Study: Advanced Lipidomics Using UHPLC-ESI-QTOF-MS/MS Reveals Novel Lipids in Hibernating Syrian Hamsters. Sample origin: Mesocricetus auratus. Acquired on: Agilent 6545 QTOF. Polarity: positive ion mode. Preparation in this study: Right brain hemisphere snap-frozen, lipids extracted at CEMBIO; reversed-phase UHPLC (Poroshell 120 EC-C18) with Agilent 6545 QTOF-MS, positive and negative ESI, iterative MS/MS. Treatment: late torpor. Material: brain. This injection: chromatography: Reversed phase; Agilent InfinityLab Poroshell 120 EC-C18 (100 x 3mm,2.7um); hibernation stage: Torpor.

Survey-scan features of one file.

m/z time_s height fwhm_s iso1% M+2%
455.349 152 8.9e2 23 - -
752.516 152 8.8e2 10 - -
489.360 152 8.4e2 8 - -
748.471 152 8.2e2 4 - -
448.331 152 7.9e2 5 - -
602.342 152 7.4e2 9 - -
656.376 153 4.4e3 5 41 -
451.281 153 3.7e3 5 - -
519.413 153 1.9e3 4 - -
598.371 153 1.7e3 6 - -
504.441 153 1.5e3 5 - -
678.360 153 1.5e3 6 - -
648.385 153 1.4e3 8 - -
670.439 153 1.1e3 6 - -
295.270 153 1.0e3 6 - -
716.438 153 9.8e2 8 - -
610.383 153 9.8e2 8 - -
584.357 153 8.7e2 4 - -
413.359 153 8.4e2 5 - -
738.454 153 8.0e2 8 - -
670.392 154 4.8e3 5 28 -
479.370 154 2.5e3 6 - -
664.418 154 2.4e3 16 54 -
421.318 154 1.6e3 5 - -
638.411 154 1.4e3 6 - -
722.458 154 1.2e3 8 - -
652.381 155 3.3e3 10 34 -
336.326 155 3.2e3 6 23 -
700.418 155 3.0e3 6 36 -
682.357 155 2.3e3 9 37 -
684.455 155 1.7e3 7 45 -
376.318 155 1.4e3 4 - -
654.363 155 1.4e3 10 - -
720.444 155 1.3e3 10 - -
692.376 155 1.3e3 7 - -
720.480 155 1.2e3 10 - -
419.275 155 8.4e2 106 - -
616.358 155 8.1e2 6 - -
696.370 155 8.0e2 4 - -
430.295 155 8.0e2 45 - -
392.314 155 7.5e2 11 - -
674.363 155 7.5e2 12 - -
580.408 156 5.6e3 4 29 -
608.391 156 4.9e3 11 47 29
544.338 156 4.6e3 5 37 -
578.356 156 4.6e3 5 41 -
600.325 156 4.3e3 5 - -
652.426 156 2.8e3 7 - -
653.420 156 1.5e3 6 - -
469.367 156 1.2e3 8 - -
694.393 156 1.0e3 13 - -
612.350 156 1.0e3 7 - -
526.314 156 9.9e2 12 - -
710.389 156 8.9e2 8 - -
760.573 156 8.7e2 12 - -
356.316 157 4.0e3 3 - -
520.304 157 3.8e3 6 28 -
682.438 157 2.7e3 4 54 -
633.387 157 2.4e3 5 - -
576.330 157 1.8e3 5 - -
648.350 157 1.4e3 7 - -
702.430 157 1.2e3 9 - -
592.323 157 8.4e2 4 - -
414.367 157 7.6e2 5 - -
515.348 157 7.5e2 26 - -
714.433 158 5.4e3 5 36 -
638.367 158 3.1e3 9 - -
490.349 158 3.0e3 7 - -
646.369 158 2.5e3 6 - -
534.426 158 2.2e3 5 - -
716.446 158 1.9e3 13 54 -
459.379 158 1.2e3 10 - -
478.293 158 1.0e3 5 - -
590.347 158 9.7e2 12 - -
363.310 158 9.4e2 103 - -
754.505 158 7.9e2 4 - -
690.433 159 1.8e3 7 66 -
467.298 159 1.8e3 6 - -
503.370 159 1.7e3 6 - -
427.306 159 1.6e3 7 - -
533.430 159 1.5e3 4 - -
462.342 159 1.5e3 5 - -
299.269 159 1.5e3 8 - -
384.296 159 1.3e3 89 - -
279.093 159 1.2e3 138 - -
425.339 159 1.1e3 7 - -
463.341 159 1.0e3 9 - -
724.405 159 9.7e2 9 - -
552.329 160 4.2e3 7 37 -
297.253 160 3.4e3 4 - -
325.234 160 2.6e3 5 - -
592.371 160 1.2e3 10 - -
543.410 160 1.1e3 11 51 -
640.346 160 1.1e3 9 - -
658.371 160 1.1e3 7 - -
688.377 160 8.3e2 5 - -
303.232 160 8.1e2 6 - -
487.284 160 8.1e2 4 - -
696.455 161 6.3e3 5 34 -
352.321 161 5.8e3 5 25 -
660.385 161 4.9e3 6 42 -
302.305 161 3.3e3 6 - -
303.252 161 1.5e3 4 - -
465.297 161 1.4e3 6 - -
444.309 161 1.1e3 27 - -
930.496 161 8.6e2 32 - -
513.360 161 8.4e2 4 - -
624.420 162 5.8e3 4 35 -
524.272 162 5.1e3 6 33 -
339.290 162 4.2e3 5 - -
403.320 162 3.7e3 5 24 -
606.376 162 3.6e3 6 - -
678.433 162 3.4e3 11 48 -
368.352 162 3.1e3 7 34 -
498.256 162 3.0e3 5 - -
479.384 162 1.7e3 5 - -
538.361 162 1.7e3 4 - -
507.379 162 1.5e3 13 - -
606.275 162 1.5e3 5 - -
667.429 162 1.4e3 5 - -
436.282 162 1.3e3 4 - -
514.389 162 1.2e3 4 - -
319.284 162 1.0e3 78 - -
622.407 163 6.2e3 13 42 -
620.392 163 4.8e3 7 34 -
494.323 163 2.1e3 9 36 -
734.458 163 1.1e3 13 - -
140.002 163 9.2e2 128 - -
748.401 163 8.7e2 18 - -
666.362 163 8.5e2 25 - -
316.321 164 1.6e3 10 - -
483.408 164 1.4e3 37 - -
414.368 164 1.3e3 5 - -
672.387 164 1.0e3 5 - -
674.402 164 7.7e2 6 - -
680.412 164 7.6e2 9 - -
392.283 165 5.5e3 5 24 -
530.324 165 1.8e3 4 - -
564.331 165 1.2e3 6 - -
676.416 165 1.1e3 21 - -
800.457 165 1.1e3 5 45 -
309.228 165 1.0e3 144 - -
447.333 165 7.6e2 6 - -
279.232 166 1.1e3 24 - -
435.267 166 8.9e2 17 - -
659.403 166 8.1e2 6 - -
400.293 166 7.8e2 99 - -
647.406 167 5.3e3 8 35 15
311.258 167 2.9e3 12 30 -
369.311 167 2.4e3 11 26 -
449.374 167 1.8e3 5 - -
589.351 167 1.4e3 4 - -
678.398 167 1.4e3 9 - -
413.305 167 1.2e3 11 - -
654.362 167 1.0e3 9 - -
616.362 167 9.5e2 11 - -
412.309 167 7.7e2 11 - -
409.321 168 3.6e3 38 - -
640.319 168 3.2e3 5 25 -
626.305 168 3.2e3 5 31 -
405.333 168 2.9e3 5 - -
529.385 168 2.0e3 6 34 -
648.286 168 2.0e3 5 - -
493.314 168 1.9e3 5 - -
488.358 168 1.7e3 8 - -
662.302 168 1.6e3 5 - -
699.372 168 1.5e3 7 53 -
439.342 168 1.4e3 7 - -
742.460 168 9.4e2 4 - -
880.547 168 9.2e2 24 - -
740.451 168 7.7e2 8 - -
334.222 168 7.5e2 7 - -
578.345 169 1.9e3 7 42 -
400.335 169 1.2e3 8 - -
634.407 169 9.9e2 18 - -
471.313 169 8.7e2 8 - -
788.542 169 7.8e2 10 - -
638.436 170 5.6e3 5 39 -
666.434 170 5.2e3 6 40 -
632.317 170 3.2e3 6 37 -
592.324 170 1.8e3 7 - -
325.285 170 1.7e3 8 - -
704.452 170 1.5e3 11 - -
648.349 170 1.4e3 7 - -
772.427 170 1.2e3 5 - -
499.409 170 1.2e3 8 - -
668.386 170 9.3e2 4 - -
367.333 170 9.1e2 17 - -
560.333 170 8.3e2 11 - -
515.406 170 8.1e2 29 - -
483.379 171 5.2e3 23 - -
323.269 171 4.7e3 7 21 -
660.422 171 3.6e3 5 - -
624.351 171 2.1e3 8 43 -
730.393 171 1.9e3 9 57 -
758.411 171 1.2e3 6 - -
460.375 171 7.6e2 9 - -
524.272 172 3.5e3 5 - -
508.304 172 2.1e3 6 32 -
692.448 172 2.0e3 13 44 -
